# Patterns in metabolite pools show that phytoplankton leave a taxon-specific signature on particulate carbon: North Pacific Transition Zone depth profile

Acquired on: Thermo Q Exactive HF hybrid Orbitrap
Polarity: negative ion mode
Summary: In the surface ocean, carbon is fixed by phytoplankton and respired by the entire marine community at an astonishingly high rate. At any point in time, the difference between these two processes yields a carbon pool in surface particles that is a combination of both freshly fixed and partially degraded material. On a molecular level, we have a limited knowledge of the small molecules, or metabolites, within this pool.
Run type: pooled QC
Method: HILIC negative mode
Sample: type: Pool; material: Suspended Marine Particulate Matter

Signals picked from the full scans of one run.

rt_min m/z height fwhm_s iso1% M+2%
17.19 162.067 2.0e5 13 - -
17.19 97.040 1.8e5 9 - -
17.19 100.039 1.1e5 21 - -
17.19 149.962 8.7e4 9 - -
17.21 193.973 1.1e5 13 - -
17.24 83.993 1.1e5 7 - -
17.25 60.979 2.2e5 7 - -
17.25 162.976 9.1e4 12 - -
17.28 212.835 2.2e5 23 - -
17.28 346.873 1.7e5 23 - -
17.28 196.866 1.6e5 9 - -
17.30 61.998 2.0e5 8 - -
17.30 127.896 1.4e5 50 - -
17.31 60.957 3.5e5 16 - -
17.31 348.870 1.7e5 23 - -
17.33 61.009 2.0e5 13 - -
17.35 61.027 3.1e5 8 - -
17.35 194.868 1.6e5 28 - -
17.36 161.979 1.2e5 11 - -
17.38 101.035 1.5e5 15 - -
17.38 213.073 1.0e5 6 - -
17.38 118.903 9.2e4 12 - -
17.39 136.979 1.6e5 46 - -
17.39 64.000 1.2e5 11 - -
17.41 158.963 8.0e4 6 - -
17.44 60.957 3.5e5 47 - -
17.44 129.055 1.3e5 23 - -
17.44 111.055 1.1e5 6 - -
17.44 157.051 8.6e4 8 - -
17.45 60.979 1.6e5 10 - -
17.45 162.976 1.1e5 14 - -
17.47 95.024 1.6e5 7 - -
17.47 130.040 1.6e5 15 - -
17.47 196.867 1.2e5 18 - -
17.47 137.035 1.1e5 6 - -
17.47 97.040 8.5e4 6 - -
17.48 60.974 2.2e5 27 - -
17.48 216.830 1.1e5 11 - -
17.51 61.003 4.1e5 9 - -
17.51 203.869 8.5e4 8 - -
17.57 61.027 3.5e5 19 - -
17.57 311.399 8.9e4 7 - -
17.60 171.138 1.4e5 9 - -
17.62 95.024 1.9e5 28 - -
17.62 134.960 1.0e5 4 - -
17.63 112.998 1.2e5 9 - -
17.65 131.036 2.8e5 7 - -
17.65 60.974 1.8e5 5 - -
17.65 159.067 1.4e5 6 - -
17.65 121.040 1.3e5 9 - -
17.65 147.067 8.5e4 9 - -
17.66 145.051 3.5e5 7 - -
17.66 134.035 2.5e5 25 - -
17.66 133.051 1.2e5 5 - -
17.68 61.018 4.6e5 9 - -
17.68 100.039 1.1e5 8 - -
17.71 99.925 4.2e5 13 - -
17.71 117.928 3.4e5 12 - -
17.71 213.073 1.3e5 14 - -
17.71 85.028 1.0e5 14 - -
17.72 209.009 1.6e5 9 - -
17.72 118.926 1.4e5 9 - -
17.74 143.915 3.3e5 13 - -
17.74 117.018 1.1e5 7 - -
17.74 150.959 9.5e4 9 - -
17.77 173.104 3.0e5 23 - -
17.77 83.993 1.4e5 20 - -
17.77 311.399 9.8e4 14 - -
17.78 186.078 1.4e5 7 - -
17.78 114.019 1.2e5 6 - -
17.80 61.009 2.1e5 32 - -
17.80 227.555 1.8e5 14 - -
17.80 171.067 1.8e5 7 - -
17.80 112.998 1.7e5 6 - -
17.80 138.019 1.6e5 7 - -
17.81 193.973 1.2e5 28 - -
17.83 93.008 1.4e5 6 - -
17.87 61.027 3.4e5 31 - -
17.87 61.004 2.7e5 9 - -
17.87 97.040 1.4e5 14 - -
17.92 60.974 2.0e5 28 - -
17.93 150.067 1.6e5 15 - -
17.95 131.036 2.6e5 6 - -
17.95 130.040 2.3e5 9 - -
17.95 157.051 2.0e5 5 - -
17.95 159.067 1.7e5 14 - -
17.95 133.051 1.5e5 6 - -
17.95 121.040 1.3e5 6 - -
17.95 256.923 1.2e5 7 - -
17.95 116.906 1.0e5 4 - -
17.96 134.035 2.2e5 10 - -
17.98 127.897 1.1e5 18 - -
17.98 111.055 1.0e5 14 - -
17.99 68.013 4.0e5 28 - -
17.99 227.550 2.1e5 27 - -
17.99 124.051 1.6e5 38 - -
18.01 213.073 1.1e5 4 - -
18.01 112.936 9.6e4 10 - -
18.02 107.024 2.5e5 16 - -
18.04 61.027 3.5e5 7 - -
18.04 117.018 9.9e4 6 - -
18.05 214.833 2.0e5 5 - -
18.07 112.998 8.9e4 10 - -
18.10 60.957 3.3e5 11 - -
18.10 148.051 3.1e5 4 - -
18.10 227.554 1.7e5 5 - -
18.10 114.019 1.0e5 11 - -
18.11 82.029 3.6e5 14 - -
18.11 82.040 2.1e5 22 - -
18.11 310.899 1.4e5 24 - -
18.13 101.035 1.7e5 42 - -
18.17 129.055 1.6e5 111 - -
18.20 162.067 1.2e5 7 - -
18.22 132.056 4.5e5 7 - -
18.23 74.024 1.0e5 11 - -
18.25 99.019 1.3e5 6 - -
18.25 283.265 1.2e5 16 - -
18.28 227.554 2.0e5 16 - -
18.29 120.056 3.3e5 10 - -
18.29 138.066 1.5e5 9 - -
18.31 129.091 1.8e5 33 - -
18.31 162.976 1.3e5 16 - -
18.31 117.018 1.1e5 15 - -
18.31 302.035 9.3e4 5 - -
18.31 203.869 8.6e4 5 - -
18.32 95.024 2.4e5 21 - -
18.32 123.055 2.3e5 5 - -
18.32 107.024 2.2e5 6 - -
18.32 108.019 1.3e5 8 - -
18.34 131.036 3.5e5 17 - -
18.34 122.035 3.1e5 35 - -
18.34 186.078 2.6e5 6 - -
18.34 118.040 2.5e5 26 - -
18.34 157.051 2.4e5 14 - -
18.34 193.973 1.2e5 12 - -
18.35 60.979 1.5e5 17 - -
18.35 172.976 1.3e5 24 - -
18.35 138.019 9.9e4 6 - -
18.37 61.027 3.3e5 31 - -
18.37 161.979 1.0e5 5 - -
18.37 312.897 9.0e4 8 - -
18.38 118.903 1.3e5 19 - -
18.38 224.878 1.2e5 48 - -
18.40 150.067 1.8e5 15 - -
18.40 348.870 1.3e5 12 - -
18.43 60.957 2.4e5 6 - -
18.44 184.007 1.2e5 12 - -
18.46 60.957 3.6e5 36 - -
18.46 157.015 1.7e5 74 - -
18.47 60.974 2.3e5 11 - -
18.47 346.873 1.6e5 61 - -
18.47 88.003 1.3e5 21 - -
18.50 120.056 3.6e5 36 - -
18.50 108.019 2.0e5 19 - -
18.50 149.046 1.6e5 8 - -
18.50 162.067 1.5e5 12 - -
18.50 255.923 1.1e5 12 - -
18.52 81.045 2.4e5 38 - -
18.52 212.835 1.7e5 118 - -
18.52 111.056 1.5e5 7 - -
18.53 82.029 3.5e5 14 - -
18.53 82.040 2.3e5 28 - -
18.53 110.035 2.2e5 22 - -
18.53 159.067 1.9e5 30 - -
18.53 124.051 1.7e5 22 - -
18.53 97.040 1.5e5 29 - -
18.53 138.066 1.4e5 17 - -
18.53 172.976 1.1e5 12 - -
18.55 163.062 2.6e5 18 - -
18.56 137.035 1.0e5 8 - -
18.58 61.008 2.0e5 21 - -
18.58 60.975 1.9e5 9 - -
18.58 64.000 1.5e5 10 - -
18.58 136.979 1.2e5 23 - -
18.58 310.898 1.2e5 6 - -
18.59 196.867 1.6e5 36 - -
18.62 117.018 8.8e4 11 - -
18.64 60.957 2.8e5 14 - -
18.67 74.024 1.7e5 13 - -
18.67 175.062 1.5e5 15 - -
18.69 111.019 1.1e5 10 - -
18.70 127.897 1.1e5 19 - -
18.70 88.003 9.4e4 9 - -
18.72 93.008 7.8e4 5 - -
18.73 61.027 3.4e5 15 - -
18.75 283.265 1.3e5 25 - -
18.81 194.868 2.1e5 54 - -
18.81 60.974 1.5e5 9 - -
18.82 130.040 2.5e5 22 - -
18.82 186.078 1.3e5 14 - -
18.84 96.008 9.1e4 7 - -
18.87 193.973 1.5e5 23 - -
18.88 133.051 1.5e5 17 - -
18.91 61.010 1.7e5 11 - -
18.91 226.054 1.0e5 13 - -
18.93 61.003 3.6e5 9 - -
18.93 348.870 1.2e5 8 - -
18.93 134.984 9.3e4 10 - -
18.94 312.398 1.4e5 17 - -
18.96 61.027 3.6e5 9 - -
